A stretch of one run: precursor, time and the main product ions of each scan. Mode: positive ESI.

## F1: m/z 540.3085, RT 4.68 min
++++ [above 50% of base peak]:
120.0788; 169.1332; 197.1266; 310.1424; 395.2626; 409.2060; 473.2734
+++ [15-50%]:
132.0999; 279.1688; 296.1951; 376.2216; 381.2112; 492.3168; 508.2762

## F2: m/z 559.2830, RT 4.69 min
++++ [above 50% of base peak]:
120.0798; 429.2028; 502.7359; 503.2399
+++ [15-50%]:
116.0707; 129.1020; 169.1289; 323.1646; 335.6640; 407.1961; 457.7215; 480.2426; 493.7276; 559.2899

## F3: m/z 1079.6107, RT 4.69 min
++++ [above 50% of base peak]:
473.2744
+++ [15-50%]:
474.2784; 508.2730
++ [4-15%]:
169.1342; 409.2094; 410.2114; 475.2790; 572.3433; 607.3413; 608.3415
+ [below 4%]:
342.1822; 381.2133; 480.2841; 509.2796

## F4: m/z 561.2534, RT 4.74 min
++++ [above 50% of base peak]:
441.2160; 525.2594; 525.7556; 561.2488
+++ [15-50%]:
110.0722; 372.6702; 394.1918; 394.6924; 430.1831; 442.2126; 475.7234; 499.2197; 526.2629; 547.2470

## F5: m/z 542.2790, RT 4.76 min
++++ [above 50% of base peak]:
116.0689; 155.0809; 183.1473; 229.1556; 233.1368
+++ [15-50%]:
91.0535; 120.0800; 136.0739; 187.1109; 213.0882; 240.1658; 255.1114; 261.1335; 358.1864

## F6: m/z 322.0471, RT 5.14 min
++++ [above 50% of base peak]:
278.0218; 290.0213; 308.0298; 322.0462
+++ [15-50%]:
227.9860; 245.9941; 260.0128; 261.0051; 300.0980
++ [4-15%]:
147.1279; 227.1552; 248.0094; 264.1345; 279.0171

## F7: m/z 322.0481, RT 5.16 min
++++ [above 50% of base peak]:
278.0225; 308.0330
+++ [15-50%]:
84.9602; 215.0357; 227.9852; 245.9926; 248.0107; 260.0121; 290.0219; 322.0491
++ [4-15%]:
110.0690; 260.9982; 291.0157; 309.0302

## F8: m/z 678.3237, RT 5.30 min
++++ [above 50% of base peak]:
183.1488; 325.1286; 353.1232
+++ [15-50%]:
211.1432; 258.0496; 326.2037; 354.1257
++ [4-15%]:
116.0721; 129.1018; 184.1522; 212.1456; 240.0401; 326.1320; 450.1768

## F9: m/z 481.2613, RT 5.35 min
++++ [above 50% of base peak]:
481.2590
+++ [15-50%]:
161.0923; 188.0730
++ [4-15%]:
112.0508; 114.0990; 162.0980; 172.0945; 173.0655; 203.1058; 213.0197; 241.1208; 310.2058; 354.1828; 437.1990

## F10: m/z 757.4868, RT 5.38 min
++++ [above 50% of base peak]:
354.1935; 372.2034
+++ [15-50%]:
353.1883; 355.1919; 669.4344; 713.4628
++ [4-15%]:
102.0557; 120.0803; 227.1012; 310.2033; 352.2185; 396.2278; 398.2194; 757.4886

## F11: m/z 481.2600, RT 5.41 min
++++ [above 50% of base peak]:
481.2615
++ [4-15%]:
91.0517; 93.0734; 109.0704; 138.0967; 172.0993; 203.1112; 215.1308; 305.0844; 331.2060; 341.7102; 407.1479; 420.2104; 479.2499

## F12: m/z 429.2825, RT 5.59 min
++++ [above 50% of base peak]:
429.2819
++ [4-15%]:
115.9474; 133.0652; 209.0839; 348.1614; 367.1625; 369.1942; 387.2356
+ [below 4%]:
130.0846; 215.1430; 230.0948; 303.8322; 366.3466; 388.2395

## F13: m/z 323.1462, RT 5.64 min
++++ [above 50% of base peak]:
260.0125; 278.0208; 308.0317; 323.1457
+++ [15-50%]:
215.0338; 227.9778; 229.9986; 245.9944; 248.0106; 251.1243; 290.0209
++ [4-15%]:
80.0567; 166.1411; 215.9829

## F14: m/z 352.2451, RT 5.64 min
++++ [above 50% of base peak]:
352.2432
+++ [15-50%]:
112.0887; 157.0104; 162.0846; 165.0744; 197.0598; 229.1521; 249.0908; 274.8474; 285.1105; 288.1299; 300.1396; 307.0722; 331.2566

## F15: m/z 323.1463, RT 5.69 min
++++ [above 50% of base peak]:
260.0105; 278.0219; 290.0206; 308.0326; 323.1462
+++ [15-50%]:
132.9595; 227.9831; 229.9976; 245.9958; 248.0105; 251.1238
++ [4-15%]:
215.0343; 216.0227; 309.0297

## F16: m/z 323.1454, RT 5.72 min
++++ [above 50% of base peak]:
278.0234; 290.0219; 308.0326; 323.1442
+++ [15-50%]:
183.0116; 186.0096; 227.9872; 245.9958; 248.0102; 251.1252; 260.0115; 260.0584
++ [4-15%]:
107.0124; 309.0326

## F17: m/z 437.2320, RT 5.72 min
++++ [above 50% of base peak]:
437.2325
+++ [15-50%]:
103.0502; 322.1582; 378.2292
++ [4-15%]:
107.0864; 172.0928; 217.1230; 240.0325; 254.0975; 258.1503; 259.1573; 285.0842; 319.2758; 340.8214

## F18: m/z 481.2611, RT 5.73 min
++++ [above 50% of base peak]:
481.2609
++ [4-15%]:
84.0549; 129.1118; 158.1031; 163.0298; 172.0951; 186.1136; 194.0555; 227.0953; 257.1070; 259.0934; 266.7384; 310.2758; 399.3798

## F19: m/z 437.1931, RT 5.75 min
++++ [above 50% of base peak]:
437.1943
+++ [15-50%]:
109.0890; 123.0809; 139.8753; 143.0909; 157.0974; 175.1177; 188.0685; 229.0897; 232.1284; 254.0879; 276.1558; 307.2267; 347.1857

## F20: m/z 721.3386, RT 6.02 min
++++ [above 50% of base peak]:
127.0381; 225.0156
+++ [15-50%]:
299.2587
++ [4-15%]:
98.9836; 109.0275; 127.0871; 128.0443; 169.1059; 207.0033; 226.0188; 243.0242; 437.1943; 439.2010; 455.1017

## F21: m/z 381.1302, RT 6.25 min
++++ [above 50% of base peak]:
381.1303
+++ [15-50%]:
219.1699
++ [4-15%]:
86.0946; 135.8842; 136.1439; 139.0257; 159.9734; 167.8520; 243.1038; 255.0778; 271.0754; 285.1852; 297.1701; 335.1501

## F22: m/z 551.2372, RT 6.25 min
++++ [above 50% of base peak]:
299.2574
+++ [15-50%]:
155.0097; 234.9761; 300.2614
++ [4-15%]:
95.0838; 98.9829; 136.9998; 173.0231; 291.0041; 309.0151; 337.1081
+ [below 4%]:
109.1004; 123.1192; 151.1465

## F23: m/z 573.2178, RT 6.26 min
++++ [above 50% of base peak]:
274.9705; 299.2566
+++ [15-50%]:
176.9950; 195.0034; 256.9573; 573.2159
++ [4-15%]:
109.0995; 292.9672; 300.2611; 349.0069; 364.1662; 401.1992; 419.2169; 570.3240

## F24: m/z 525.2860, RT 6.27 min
++++ [above 50% of base peak]:
525.2867
++ [4-15%]:
136.0789; 174.0713; 177.0740; 205.1334; 236.0703; 239.0944; 242.0882; 276.1210; 306.0018; 353.2038; 381.1761; 425.1187; 478.2454

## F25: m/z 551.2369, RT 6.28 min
++++ [above 50% of base peak]:
299.2574
+++ [15-50%]:
155.0096; 234.9756; 300.2614
++ [4-15%]:
98.9841; 136.9995; 173.0208; 216.9682; 291.0016; 309.0111
+ [below 4%]:
155.0404; 243.2279; 320.1812; 495.2495

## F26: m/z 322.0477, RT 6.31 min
++++ [above 50% of base peak]:
260.0143; 278.0206; 308.0313; 322.0448
+++ [15-50%]:
186.0063; 215.0360; 227.9845; 245.9937; 248.0101; 290.0242
++ [4-15%]:
277.2052; 279.0816; 281.0809; 320.1806

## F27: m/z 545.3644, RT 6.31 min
++++ [above 50% of base peak]:
545.3654
++ [4-15%]:
268.1151; 301.1757; 317.1385; 335.1515; 353.1587; 503.3166
+ [below 4%]:
87.0507; 226.1199; 267.9670; 271.0901; 287.1505; 337.1469; 407.0836

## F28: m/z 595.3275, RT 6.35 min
++++ [above 50% of base peak]:
335.1521; 353.1627
+++ [15-50%]:
317.1409; 336.1560; 595.3265
++ [4-15%]:
198.9737; 278.9393; 315.1890; 318.1490; 319.1401; 337.1503; 354.1685; 539.2663; 540.2684

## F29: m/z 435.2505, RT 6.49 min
++++ [above 50% of base peak]:
93.0696; 98.9808; 125.0961; 134.0644; 141.0699; 149.0594; 159.1147; 164.0417; 173.0997; 181.9718; 207.0596; 235.0148; 280.1388; 372.9085

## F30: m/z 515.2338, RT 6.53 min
++++ [above 50% of base peak]:
198.9725; 423.1882
+++ [15-50%]:
172.0938; 284.1455; 424.1851; 515.2327
++ [4-15%]:
192.1378; 199.9733; 251.1469; 263.9637; 293.0671; 331.2170; 351.1819; 351.2303

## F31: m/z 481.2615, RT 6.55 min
++++ [above 50% of base peak]:
481.2611
+++ [15-50%]:
172.0963
++ [4-15%]:
86.0595; 112.1119; 132.9872; 201.0317; 208.8800; 223.0548; 225.1445; 323.1631; 335.2011; 339.2273; 407.2043; 479.1980

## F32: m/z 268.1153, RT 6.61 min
++++ [above 50% of base peak]:
98.9829
+++ [15-50%]:
101.0585; 165.1254
++ [4-15%]:
80.9726; 87.0470; 91.0555; 95.0852; 97.0678; 99.0065; 106.0666; 127.0265; 145.0953; 147.1112; 251.2034

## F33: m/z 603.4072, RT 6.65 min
++++ [above 50% of base peak]:
603.4076
++ [4-15%]:
92.0617; 101.0603; 137.1314; 172.1126; 172.1360; 179.1113; 199.1842; 213.0607; 243.0233; 280.9980; 355.1866; 368.1449; 561.3602

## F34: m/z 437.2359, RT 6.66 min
++++ [above 50% of base peak]:
437.2361
++ [4-15%]:
95.0836; 111.0809; 114.9565; 130.0873; 172.0943; 191.0766; 193.0298; 211.0634; 212.0909; 229.0048; 303.1261; 347.0334; 369.1639

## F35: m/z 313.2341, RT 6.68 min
++++ [above 50% of base peak]:
313.2334
+++ [15-50%]:
203.9138
++ [4-15%]:
83.0491; 88.9491; 93.0696; 95.0842; 105.0321; 119.0155; 137.0662; 161.1042; 174.9026; 192.9551; 210.0796; 289.1532

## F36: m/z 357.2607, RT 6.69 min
++++ [above 50% of base peak]:
357.2601
++ [4-15%]:
122.0423; 154.0826; 188.8574; 191.1068; 210.9853; 217.0190; 281.0612; 291.1803; 297.1717; 309.1930; 311.0855; 313.2550; 337.2093

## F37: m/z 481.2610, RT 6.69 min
++++ [above 50% of base peak]:
481.2628
++ [4-15%]:
110.1088; 125.0672; 149.0987; 172.0969; 254.1028; 262.1904; 317.0601; 347.1517; 423.1945; 461.3268; 473.5620; 479.2460; 479.2873

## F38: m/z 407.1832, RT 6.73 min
++++ [above 50% of base peak]:
296.1479; 407.1829
+++ [15-50%]:
149.0966; 250.1420; 278.1281; 297.1559
++ [4-15%]:
119.0828; 172.1283; 181.9988; 261.1410; 267.0994; 285.1317; 292.1731; 359.2393

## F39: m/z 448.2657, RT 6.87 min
++++ [above 50% of base peak]:
448.2672
+++ [15-50%]:
172.0950; 190.1215; 223.0684; 276.1202; 332.7126; 336.1410; 388.2414; 389.2451; 390.2524
++ [4-15%]:
145.1001; 239.0882; 337.1530; 393.2780

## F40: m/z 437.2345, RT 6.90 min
++++ [above 50% of base peak]:
437.2349
+++ [15-50%]:
155.0092; 197.1286; 323.1715
++ [4-15%]:
105.0312; 130.0880; 149.0609; 151.1235; 162.0466; 167.0956; 202.1209; 243.1303; 260.1536; 287.0343

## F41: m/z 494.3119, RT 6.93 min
++++ [above 50% of base peak]:
276.1570; 322.1649
+++ [15-50%]:
148.0815; 189.1293; 235.1283; 304.1520; 382.1822; 494.3135
++ [4-15%]:
133.1132; 145.1049; 190.1292; 199.1119; 263.1294; 323.1676

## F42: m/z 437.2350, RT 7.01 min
++++ [above 50% of base peak]:
437.2344
++ [4-15%]:
142.9984; 160.0112; 166.0541; 181.9987; 211.0576; 217.1246; 233.1445; 252.8731; 264.9725; 326.2041; 347.9821; 353.1927; 363.1467

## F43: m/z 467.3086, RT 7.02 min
++++ [above 50% of base peak]:
467.3082
+++ [15-50%]:
172.1001
++ [4-15%]:
97.0620; 153.0259; 165.1665; 167.1086; 191.0986; 310.8228; 311.0261; 324.1036; 358.1646; 388.2487; 409.2246; 436.2775

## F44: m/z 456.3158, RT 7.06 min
++++ [above 50% of base peak]:
133.0927; 168.1354; 233.1968; 249.1192; 331.2089; 387.2310; 389.2508; 410.1902
+++ [15-50%]:
117.0933; 118.0957; 124.9316; 263.1409; 335.8857; 381.1490

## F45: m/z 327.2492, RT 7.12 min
++++ [above 50% of base peak]:
95.0834; 112.0888; 113.9696; 130.0850; 137.0080; 163.1595; 205.1619; 205.9656; 213.0519; 223.0785; 241.0023; 288.1638; 289.0992; 325.2206

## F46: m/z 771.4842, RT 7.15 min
++++ [above 50% of base peak]:
771.4855
++ [4-15%]:
151.1212; 186.9026; 234.8503; 298.2350; 351.1558; 361.9580; 385.2424; 500.0765; 501.1751; 535.0785; 539.9775; 603.3347; 672.1728

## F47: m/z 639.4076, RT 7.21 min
++++ [above 50% of base peak]:
639.4063
++ [4-15%]:
359.2137; 365.1355
+ [below 4%]:
175.0272; 187.0894; 311.1135; 335.2119; 360.1223; 427.1045; 444.7967; 456.3365; 468.7898; 577.2709; 583.2972

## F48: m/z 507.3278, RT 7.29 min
++++ [above 50% of base peak]:
507.3283
++ [4-15%]:
113.0527; 142.0616; 177.1164; 200.1019; 243.1215; 259.1140; 301.1425; 347.0482; 421.2161
+ [below 4%]:
240.9484; 254.1264; 365.1996; 412.4357

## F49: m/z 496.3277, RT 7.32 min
++++ [above 50% of base peak]:
496.3271
+++ [15-50%]:
327.2884
++ [4-15%]:
145.0164; 151.1505; 155.1207; 158.0883; 172.1010; 195.0039; 254.0976; 267.1140; 268.1150; 301.1408; 310.1362; 494.2881

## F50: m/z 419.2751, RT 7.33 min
++++ [above 50% of base peak]:
419.2770
++ [4-15%]:
121.0452; 142.0610; 150.0504; 156.0157; 184.8766; 268.8043; 301.1481; 319.1687; 333.1589; 353.0693; 363.1541; 404.2295; 417.2617

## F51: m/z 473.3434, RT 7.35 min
++++ [above 50% of base peak]:
473.3439
++ [4-15%]:
172.0994; 173.1305
+ [below 4%]:
79.0638; 131.9667; 140.0707; 172.1204; 175.0720; 213.1622; 271.0315; 301.0668; 301.1358; 346.7519; 416.2719

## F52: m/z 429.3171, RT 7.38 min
++++ [above 50% of base peak]:
429.3178
++ [4-15%]:
311.0471; 311.2946; 385.1957
+ [below 4%]:
87.0434; 95.0805; 111.1186; 181.0479; 201.1642; 234.1076; 275.2167; 291.1070; 299.2589; 406.9958

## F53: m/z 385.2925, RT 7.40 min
++++ [above 50% of base peak]:
385.2920
++ [4-15%]:
87.0434; 106.0912; 132.0809; 147.9902; 172.1047; 187.1485; 187.9543; 212.0897; 233.0230; 277.2187; 356.1725; 383.2708; 383.3090

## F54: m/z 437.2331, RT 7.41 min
++++ [above 50% of base peak]:
437.2330
++ [4-15%]:
101.0583; 126.9841; 156.9781; 165.0285; 172.9899; 178.1257; 187.0013; 234.1106; 242.9519; 290.1039; 354.2020; 355.1940; 357.1748

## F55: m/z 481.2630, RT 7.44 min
++++ [above 50% of base peak]:
481.2619
++ [4-15%]:
90.9757; 130.0919; 135.0836; 158.0832; 172.0968; 196.0975; 200.7892; 225.0362; 262.1822; 333.7976; 478.2408; 479.2387; 479.2907

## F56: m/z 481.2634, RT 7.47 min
++++ [above 50% of base peak]:
481.2620
++ [4-15%]:
89.9982; 159.0794; 165.0615; 172.0981; 187.0205; 222.8854; 312.1696; 318.0943; 343.2192; 373.2269; 421.2569; 441.3286; 479.2689

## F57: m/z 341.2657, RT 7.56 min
++++ [above 50% of base peak]:
341.2653
++ [4-15%]:
81.0702; 105.0355; 113.0949; 145.9875; 157.0279; 188.0033; 198.0934; 203.0887; 232.0712; 269.0454; 293.1828; 325.2245; 331.1917

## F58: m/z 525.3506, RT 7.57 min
++++ [above 50% of base peak]:
525.3499
++ [4-15%]:
117.0893; 172.0973; 252.1329; 389.2490; 447.2943
+ [below 4%]:
173.0883; 186.1157; 233.1839; 254.1047; 297.2099; 363.1768; 503.3134; 505.3348

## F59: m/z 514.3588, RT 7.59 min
++++ [above 50% of base peak]:
331.2059; 389.2484; 447.2927
+++ [15-50%]:
87.0470; 117.0901; 297.2314; 301.1461; 313.2010; 332.2142; 371.2390; 400.2028; 503.3222; 505.3326; 506.3356

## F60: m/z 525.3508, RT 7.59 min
++++ [above 50% of base peak]:
525.3492
++ [4-15%]:
172.0908; 212.0875; 505.3324
+ [below 4%]:
46.0100; 137.0941; 232.0681; 254.0977; 301.1400; 352.2069; 389.2523; 390.2471; 406.3742; 495.2959

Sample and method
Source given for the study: environmental samples
Mass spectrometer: maXis
Preparation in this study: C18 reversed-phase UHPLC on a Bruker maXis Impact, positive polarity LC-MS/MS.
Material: bacterial isolate
Setting: cave
Title: Cave Bacteria Metabolic Profiling
